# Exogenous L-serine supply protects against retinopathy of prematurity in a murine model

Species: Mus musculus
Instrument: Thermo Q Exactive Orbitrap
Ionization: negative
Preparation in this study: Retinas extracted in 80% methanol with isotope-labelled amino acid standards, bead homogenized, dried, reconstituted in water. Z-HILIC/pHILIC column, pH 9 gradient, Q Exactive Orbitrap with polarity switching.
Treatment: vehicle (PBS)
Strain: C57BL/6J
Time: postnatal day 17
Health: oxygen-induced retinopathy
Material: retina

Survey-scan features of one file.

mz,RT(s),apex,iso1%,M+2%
87.0075,847,4.9e4,-,-
134.0457,850,2.6e4,-,-
328.0450,851,6.2e4,17,-
94.9623,851,2.7e4,-,-
191.0648,851,2.7e4,-,-
116.9040,853,2.7e4,-,-
196.9273,854,1.5e4,-,-
118.9168,855,7.8e4,-,-
152.9256,855,1.7e4,-,-
252.9230,857,6.1e4,-,-
274.1398,857,4.9e4,15,-
176.8938,857,3.2e4,-,-
197.9017,857,1.9e4,-,-
320.9769,857,1.7e4,-,-
94.9627,859,2.8e4,-,-
190.9710,859,2.7e4,-,-
194.8561,861,1.5e4,-,-
432.1245,862,4.5e4,23,-
740.1859,862,3.8e4,33,-
254.9805,862,1.7e4,-,-
143.9141,863,5.0e4,-,-
116.9503,863,3.4e4,-,-
94.9962,863,2.8e4,-,-
194.9544,863,2.2e4,-,-
369.5887,863,1.9e4,28,-
216.8524,863,1.8e4,-,-
145.0505,865,4.3e4,-,-
163.0610,865,3.9e4,-,-
120.0552,865,2.4e4,-,-
108.0189,865,2.0e4,-,-
150.0658,865,1.9e4,-,-
82.0398,865,1.7e4,-,-
118.0397,865,1.6e4,-,-
124.0501,865,1.5e4,-,-
138.0659,865,1.2e4,-,-
109.0394,866,7.5e4,-,-
131.0349,866,4.5e4,-,-
132.0552,866,4.4e4,9,-
91.0289,866,3.4e4,-,-
121.0505,866,2.9e4,-,-
122.0345,866,2.9e4,-,-
148.0501,866,2.8e4,-,-
92.0241,866,2.7e4,-,-
157.0505,866,2.3e4,-,-
136.0502,866,2.3e4,-,-
90.0085,866,2.2e4,-,-
133.0505,866,2.0e4,-,-
159.0661,866,1.8e4,-,-
110.0346,866,1.8e4,-,-
105.0445,866,1.7e4,-,-
186.0771,866,1.7e4,-,-
190.9695,866,1.6e4,-,-
171.0663,866,1.5e4,-,-
95.0238,866,1.4e4,-,-
175.0611,866,1.3e4,-,-
123.0550,866,1.3e4,-,-
147.0661,866,1.3e4,-,-
236.9515,867,7.0e4,-,-
100.9246,867,1.3e4,-,-
118.9255,869,7.8e4,-,-
239.1136,869,2.5e4,-,-
194.8547,869,2.2e4,-,-
134.0345,869,1.6e4,-,-
196.9030,870,3.4e4,17,-
130.0396,870,2.0e4,-,-
176.8938,872,3.7e4,-,-
94.9628,873,2.6e4,-,-
196.9013,874,4.9e4,-,-
196.9274,877,1.5e4,-,-
94.9957,879,3.0e4,-,-
194.9528,879,2.3e4,15,-
116.9495,880,2.5e4,-,-
172.9152,884,1.2e4,-,-
176.8938,885,3.2e4,-,-
273.8821,887,4.0e4,7,-
94.9960,888,3.0e4,-,-
194.9539,888,2.0e4,-,-
177.9016,889,2.9e4,-,-
499.1483,891,1.8e4,-,-
269.5174,892,3.1e4,-,-
116.9038,892,2.6e4,-,-
260.5119,892,2.2e4,-,-
484.0475,892,1.8e4,-,-
308.5059,892,1.2e4,-,-
273.8899,894,4.7e4,-,-
94.9623,894,3.0e4,-,-
156.9416,894,2.2e4,-,-
356.3856,894,1.4e4,-,-
237.8699,895,2.5e4,-,-
238.8688,895,2.4e4,-,-
239.8702,895,1.8e4,-,-
665.2136,895,1.7e4,31,-
236.8692,895,1.6e4,-,-
240.8695,896,4.3e4,-,-
234.8709,896,2.2e4,-,-
242.8715,896,1.4e4,-,-
90.0085,898,2.1e4,-,-
126.9036,899,9.3e4,-,-
172.9151,901,1.4e4,-,-
94.9628,902,2.9e4,-,-
